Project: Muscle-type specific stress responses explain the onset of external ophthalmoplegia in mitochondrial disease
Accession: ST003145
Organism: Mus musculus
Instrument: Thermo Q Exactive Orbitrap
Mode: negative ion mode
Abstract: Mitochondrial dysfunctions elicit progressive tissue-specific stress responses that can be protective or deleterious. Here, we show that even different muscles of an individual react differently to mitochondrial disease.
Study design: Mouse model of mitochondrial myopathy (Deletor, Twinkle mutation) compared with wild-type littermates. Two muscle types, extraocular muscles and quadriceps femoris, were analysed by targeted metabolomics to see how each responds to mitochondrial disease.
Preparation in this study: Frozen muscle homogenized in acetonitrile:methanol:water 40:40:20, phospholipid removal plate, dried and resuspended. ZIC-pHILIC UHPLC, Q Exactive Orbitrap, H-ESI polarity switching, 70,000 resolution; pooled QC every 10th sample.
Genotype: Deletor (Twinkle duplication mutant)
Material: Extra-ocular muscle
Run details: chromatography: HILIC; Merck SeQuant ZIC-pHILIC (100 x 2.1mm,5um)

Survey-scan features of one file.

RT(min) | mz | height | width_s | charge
3.91 | 86.025 | 1.8e5 | 20 | -
3.91 | 116.929 | 1.7e5 | 32 | -
3.97 | 74.991 | 9.4e5 | 16 | -
3.97 | 59.997 | 1.1e5 | 12 | -
3.99 | 121.030 | 4.7e6 | 29 | -
3.99 | 75.012 | 7.4e5 | 5 | -
3.99 | 75.013 | 3.1e5 | 6 | -
4.05 | 142.957 | 3.6e5 | 18 | -
4.05 | 129.092 | 2.6e5 | 47 | -
4.05 | 239.140 | 2.3e5 | 13 | -
4.05 | 239.060 | 1.9e5 | 20 | -
4.07 | 325.185 | 1.5e5 | 7 | -
4.07 | 233.155 | 1.2e5 | 7 | -
4.09 | 75.012 | 2.9e5 | 8 | -
4.12 | 61.006 | 3.7e6 | 11 | -
4.12 | 154.087 | 2.7e5 | 13 | -
4.12 | 114.056 | 1.6e5 | 21 | -
4.14 | 91.022 | 1.8e6 | 20 | -
4.14 | 241.073 | 4.0e5 | 13 | -
4.16 | 237.124 | 2.0e6 | 6 | -
4.16 | 131.071 | 5.9e5 | 6 | -
4.16 | 168.964 | 4.9e5 | 7 | -
4.16 | 157.087 | 4.8e5 | 8 | -
4.16 | 407.280 | 3.3e5 | 5 | -
4.16 | 135.092 | 2.8e5 | 6 | -
4.16 | 114.936 | 1.8e5 | 12 | -
4.16 | 190.018 | 1.4e5 | 9 | -
4.18 | 126.936 | 5.4e6 | 5 | -
4.18 | 143.071 | 4.9e6 | 3 | 1
4.18 | 171.066 | 4.8e6 | 5 | 1
4.18 | 178.051 | 4.7e6 | 5 | -
4.18 | 186.114 | 4.5e6 | 6 | -
4.18 | 128.084 | 3.8e6 | 6 | -
4.18 | 128.933 | 3.7e6 | 5 | -
4.18 | 60.980 | 3.5e6 | 15 | -
4.18 | 133.087 | 2.9e6 | 6 | -
4.18 | 143.090 | 2.4e6 | 6 | -
4.18 | 61.006 | 2.4e6 | 8 | -
4.18 | 150.097 | 2.2e6 | 5 | -
4.18 | 121.578 | 2.2e6 | 5 | -
